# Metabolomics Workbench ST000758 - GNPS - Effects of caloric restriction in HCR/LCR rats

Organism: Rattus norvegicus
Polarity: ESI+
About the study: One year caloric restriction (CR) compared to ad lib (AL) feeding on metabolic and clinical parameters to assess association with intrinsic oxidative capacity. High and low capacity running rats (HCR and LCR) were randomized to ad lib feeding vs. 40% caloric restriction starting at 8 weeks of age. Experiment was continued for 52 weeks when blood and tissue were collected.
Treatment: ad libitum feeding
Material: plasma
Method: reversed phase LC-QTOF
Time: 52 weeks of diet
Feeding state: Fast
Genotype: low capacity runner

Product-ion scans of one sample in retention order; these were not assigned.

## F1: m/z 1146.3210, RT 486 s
m/z,height
221.0828,0.01
266.9985,0.01
281.0522,0.02
299.0619,0.01
341.0179,0.02
355.0710,0.10
359.0280,0.01
370.3575,0.01
371.0996,0.11
415.0379,0.01
429.0874,0.09
445.1217,0.09
503.1067,0.04
519.1371,0.01
577.1235,0.01
577.1411,0.01
755.5632,0.01
793.6037,0.01
873.1638,0.01
1086.6689,0.01
1111.2887,0.11
1146.3234,1.00

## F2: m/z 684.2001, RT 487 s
m/z,height
147.0659,0.01
207.0336,0.01
221.0830,0.04
225.0414,0.01
266.9999,0.02
281.0500,0.03
295.1034,0.01
324.9876,0.01
341.0179,0.15
355.0698,0.12
359.0279,0.03
369.3517,0.01
400.9825,0.02
429.0865,0.28
445.1239,0.01
489.0548,0.01
684.1999,1.00

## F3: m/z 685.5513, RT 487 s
m/z,height
147.1170,0.03
161.1313,0.04
221.0854,0.03
243.2108,0.03
317.2111,0.25
341.0169,0.10
342.0177,0.09
355.0730,0.06
356.0710,0.06
369.3512,1.00
429.0901,0.11
430.0873,0.21
535.4084,0.03
685.5529,0.68

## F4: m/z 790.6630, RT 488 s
m/z,height
88.1133,0.04
184.0735,0.05
265.2555,0.01
397.3791,0.01
491.3735,0.15
492.3840,0.01
493.3898,0.13
515.3683,0.01
516.3746,0.01
517.3870,0.05
519.4074,0.02
575.5018,0.02
576.5031,0.01
601.5179,0.10
603.5370,0.01
755.6140,0.01
773.6213,0.05
788.1088,0.01
788.1468,0.01
790.6526,1.00

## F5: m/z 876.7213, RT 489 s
m/z,height
184.0727,0.01
259.2089,0.01
277.2160,0.03
415.3244,0.01
465.3529,0.01
489.3596,0.03
491.3803,0.01
505.3862,0.02
531.4045,0.01
547.4748,0.14
549.5004,0.02
551.4713,0.01
559.4362,0.01
561.4451,0.09
585.4478,0.03
587.4594,0.04
589.4740,0.02
613.4802,0.13
615.5004,0.02
631.4921,0.02
717.5677,0.16
727.5699,0.02
789.6423,0.01
799.6083,0.01
813.6879,0.01
816.5084,0.01
816.6431,0.02
823.6722,0.05
841.6238,0.01
841.6868,0.23
858.5980,0.02
858.7104,0.02
859.6094,0.01
859.6415,0.01
859.6906,0.03
876.7210,1.00

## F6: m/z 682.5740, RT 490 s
m/z,height
161.1332,0.03
229.1980,0.03
243.1770,0.03
261.1845,0.08
279.1949,0.08
367.3343,0.07
369.3492,1.00
647.5316,0.19
665.4610,0.09
665.5702,0.05
682.5740,0.34

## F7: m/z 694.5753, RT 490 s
m/z,height
161.1320,0.01
215.1789,0.01
291.1962,0.01
295.2264,0.01
309.2039,0.02
326.2312,0.03
369.3508,0.27
370.3557,0.01
578.5200,0.02
579.5347,0.34
659.5320,0.04
677.4625,0.02
677.5378,0.03
677.5590,0.01
694.5708,1.00

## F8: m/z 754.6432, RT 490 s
m/z,height
147.1167,0.04
161.1310,0.03
243.2094,0.04
369.3505,1.00
370.3538,0.08
371.3629,0.05
383.3670,0.11
384.3696,0.13
385.3719,0.07
439.3473,0.03
453.3300,0.03
454.3224,0.06
455.3230,0.04
455.3703,0.06
480.3365,0.05
481.3434,0.06
481.3641,0.04
481.3864,0.12
551.5054,0.04
577.5099,0.09
578.5192,0.07
579.5276,0.14
619.5054,0.06
696.5873,0.05
701.5932,0.04
719.5402,0.10
719.6069,0.23
737.6182,0.08

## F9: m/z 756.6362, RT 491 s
m/z,height
369.3514,0.09
370.3600,0.03
397.2954,0.04
423.3076,0.04
577.5186,1.00
721.5967,0.05

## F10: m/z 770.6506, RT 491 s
m/z,height
369.3504,0.08
411.3096,0.14
437.3247,0.26
577.5172,1.00
703.5668,0.04
735.6124,0.30

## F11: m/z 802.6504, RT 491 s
m/z,height
184.0729,1.00
185.0778,0.14
397.3818,0.04
503.3726,0.14
505.3873,0.29
529.3864,0.52
531.4053,0.03
575.5005,0.25
601.5181,0.03
767.6104,0.04
784.6766,0.06
785.6256,0.66
800.1141,0.03

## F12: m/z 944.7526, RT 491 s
m/z,height
307.1879,0.01
313.2744,0.01
413.2676,0.02
414.2679,0.02
549.4835,0.01
551.5010,0.02
554.4537,0.01
575.4996,0.19
577.5147,0.11
599.4948,0.01
601.5160,0.03
603.5413,0.01
605.4657,0.01
609.4463,0.02
611.4560,0.01
613.4819,0.01
627.4616,0.02
629.4779,0.02
635.4601,0.01
635.4818,0.01
643.4496,0.01
645.4698,0.04
647.4850,0.02
653.4696,0.04
655.4858,0.01
671.4847,0.04
741.6089,0.01
753.6035,0.01
873.7042,0.01
891.7018,0.09
909.7113,0.22
926.7329,0.01
926.7705,0.01
927.7289,0.08
944.7484,1.00

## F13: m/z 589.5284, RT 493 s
m/z,height
59.0629,0.35
59.0841,0.01
221.1142,0.06
369.3453,0.04
587.6179,0.02
589.5259,1.00

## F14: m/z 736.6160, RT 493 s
m/z,height
333.2050,0.06
351.2159,0.09
369.3517,1.00
383.3662,0.17
603.5341,0.05
683.5681,0.05
701.5478,0.09
719.5587,0.16

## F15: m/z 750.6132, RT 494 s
m/z,height
161.1316,0.03
301.2147,0.02
315.1895,0.02
319.2231,0.02
333.2061,0.02
351.2151,0.05
369.3499,0.26
383.3659,0.27
395.3680,0.02
397.3810,0.65
449.3253,0.03
451.3373,0.06
453.3579,0.03
477.3559,0.13
565.4592,0.04
577.5217,0.08
603.5378,0.07
615.5072,0.02
697.5784,0.07
715.5917,0.06
733.5725,0.11
733.5997,0.04
750.6133,1.00

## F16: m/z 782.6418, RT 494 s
m/z,height
184.0739,0.15
369.3484,0.14
397.3810,0.32
423.3092,0.05
603.5314,1.00
747.5679,0.03
747.6389,0.05
765.6447,0.04

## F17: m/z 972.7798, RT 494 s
m/z,height
339.2873,0.01
369.3508,0.02
517.4023,0.01
545.4164,0.01
557.4119,0.01
575.5069,0.06
576.5051,0.02
577.5168,0.16
578.5262,0.01
579.5236,0.02
601.5193,0.05
603.5339,0.09
611.4562,0.01
637.4861,0.04
639.4902,0.01
653.4773,0.01
654.5153,0.01
655.4899,0.08
657.5057,0.02
663.4969,0.04
675.4642,0.03
680.4897,0.02
681.5097,0.07
699.5018,0.02
717.5535,0.02
773.5837,0.01
823.6748,0.01
875.7213,0.01
901.7292,0.07
912.7091,0.02
919.7390,0.18
937.6479,0.01
937.7495,0.20
954.7348,0.02
955.7407,0.07
972.7802,1.00

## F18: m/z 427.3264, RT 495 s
m/z,height
136.9360,0.03
162.9429,0.13
185.1187,0.05
222.0174,0.02
264.2571,0.02
264.2777,0.06
323.0285,0.05
418.3160,0.07
418.3324,0.07
427.3255,1.00

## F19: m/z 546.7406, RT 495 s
m/z,height
221.1120,0.48
227.2346,0.33
235.1648,0.50
275.1888,0.36
367.3451,0.21
529.3681,0.75
529.4427,0.75
529.4769,1.00

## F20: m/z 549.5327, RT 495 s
m/z,height
107.0497,0.15
108.0529,0.04
149.0597,0.33
150.0632,0.13
163.1107,0.05
167.0708,0.20
168.0741,0.07
419.3521,0.27
420.3549,0.78
475.4128,0.17
476.4175,1.00
532.4796,0.21

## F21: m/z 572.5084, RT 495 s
m/z,height
203.1773,0.03
215.1856,0.03
233.2249,0.03
273.2560,0.03
287.2686,0.05
369.3536,0.57
383.3679,1.00
397.3947,0.04

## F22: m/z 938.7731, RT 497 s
m/z,height
149.0229,0.10
167.0324,0.04
279.1581,0.06
369.3493,0.08
391.2810,1.00
408.3126,0.05
419.3521,0.18
475.4121,0.34
493.3734,0.05
531.4668,0.09
548.5002,0.56
573.4801,0.04
575.5021,0.18
577.5182,0.15
578.5223,0.04
601.5262,0.04
603.4479,0.07
621.4770,0.06
629.4803,0.04
639.3717,0.03
641.4487,0.05
647.4760,0.07
665.4401,0.06
665.4748,0.03
747.6154,0.03
837.6818,0.04
880.6852,0.05
885.7021,0.08
885.7241,0.03
903.6998,0.22
920.7088,0.07
920.7476,0.04
921.6616,0.04
921.6940,0.07
921.7241,0.06
921.7514,0.06

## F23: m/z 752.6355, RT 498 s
m/z,height
369.3515,0.10
383.3678,0.27
397.3827,0.03
398.3861,0.06
399.3918,0.04
453.3575,0.23
479.3729,0.42
563.5036,0.01
577.5184,0.24
699.5936,0.02
717.5834,0.03
735.5969,0.03
752.6357,1.00

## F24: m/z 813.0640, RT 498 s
m/z,height
184.0738,0.09
264.2682,0.24
453.3560,0.09
479.3705,0.11
577.5168,0.04
614.6234,0.11
632.6319,0.44
650.6411,0.05
777.6575,0.04
794.6826,1.00
795.6912,0.04

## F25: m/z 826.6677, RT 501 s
m/z,height
184.0734,0.06
313.2795,0.03
337.2731,0.05
466.3547,0.02
467.3749,0.08
469.3939,0.02
487.3411,0.02
493.3849,0.07
525.3506,0.03
527.3712,0.05
529.3895,0.13
529.4239,0.02
553.3831,0.23
575.5007,0.51
577.5224,0.05
605.5349,0.03
605.5646,0.03
731.5907,0.05
765.5818,0.02
766.6132,0.02
778.5819,0.02
778.6132,0.05
791.5963,0.03
791.6326,0.03
791.6618,0.04
808.5554,0.03
808.5839,0.05
809.6192,0.57
815.7056,0.25
816.6986,0.04
826.6622,1.00

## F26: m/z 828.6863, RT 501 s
m/z,height
184.0731,0.12
219.1409,0.01
337.2732,0.01
369.3482,0.02
501.3571,0.01
529.3875,0.05
531.3948,0.07
554.3969,0.01
555.4018,0.09
575.5067,0.06
576.5037,0.03
577.4962,0.02
601.5175,0.06
770.6055,0.01
793.6185,0.03
810.6028,0.02
810.6889,0.01
811.6343,0.28
826.0114,0.01
828.6832,1.00

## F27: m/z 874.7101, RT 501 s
m/z,height
184.0728,0.02
293.2098,0.08
547.4695,0.23
575.4282,0.03
575.4969,0.02
577.4439,0.22
577.5123,0.02
583.4321,0.02
601.4337,0.02
601.4503,0.02
603.4650,0.08
605.4689,0.02
629.4736,0.39
631.4937,0.02
815.5839,0.02
816.6984,0.12
839.6650,0.04
857.6809,0.09
874.7034,1.00

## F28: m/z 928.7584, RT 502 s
m/z,height
277.2154,0.01
489.3539,0.01
491.3712,0.02
531.4023,0.03
575.5003,0.02
576.5081,0.01
577.5129,0.04
589.4800,0.04
599.5031,0.09
601.5125,0.02
611.4655,0.04
613.4803,0.12
615.4944,0.02
617.5109,0.01
629.4715,0.01
631.4883,0.02
637.4760,0.04
769.5980,0.06
771.6197,0.01
793.6343,0.03
811.6432,0.01
875.7061,0.11
893.7167,0.30
910.7468,0.01
911.7237,0.05
928.7521,1.00

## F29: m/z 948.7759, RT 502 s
m/z,height
293.2083,0.02
369.3558,0.03
491.3701,0.02
493.3853,0.03
531.4026,0.03
549.4154,0.03
573.4858,0.03
575.5032,0.03
577.5169,0.12
578.5186,0.04
579.5190,0.03
597.4847,0.02
599.4987,0.02
601.5166,0.03
603.5347,0.07
605.5407,0.03
613.4833,0.06
629.4687,0.02
631.4951,0.07
633.5065,0.02
639.4835,0.03
648.4844,0.02
649.4915,0.02
651.4464,0.02
657.5077,0.03
675.4547,0.02
675.4943,0.02
775.6331,0.02
877.7234,0.04
895.7327,0.16
913.6671,0.02
913.7419,0.21
930.7286,0.02
931.7052,0.11
931.7794,0.02
948.7686,1.00

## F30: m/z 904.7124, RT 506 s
m/z,height
277.2159,0.09
489.3559,0.15
491.3735,0.03
575.5027,0.43
577.5183,0.04
587.4653,0.16
589.4816,0.36
613.4814,0.53
615.4973,0.18
631.4908,0.04
745.5964,0.56
755.6182,0.06
851.7112,0.22
869.7201,1.00
886.7461,0.04
887.7267,0.09
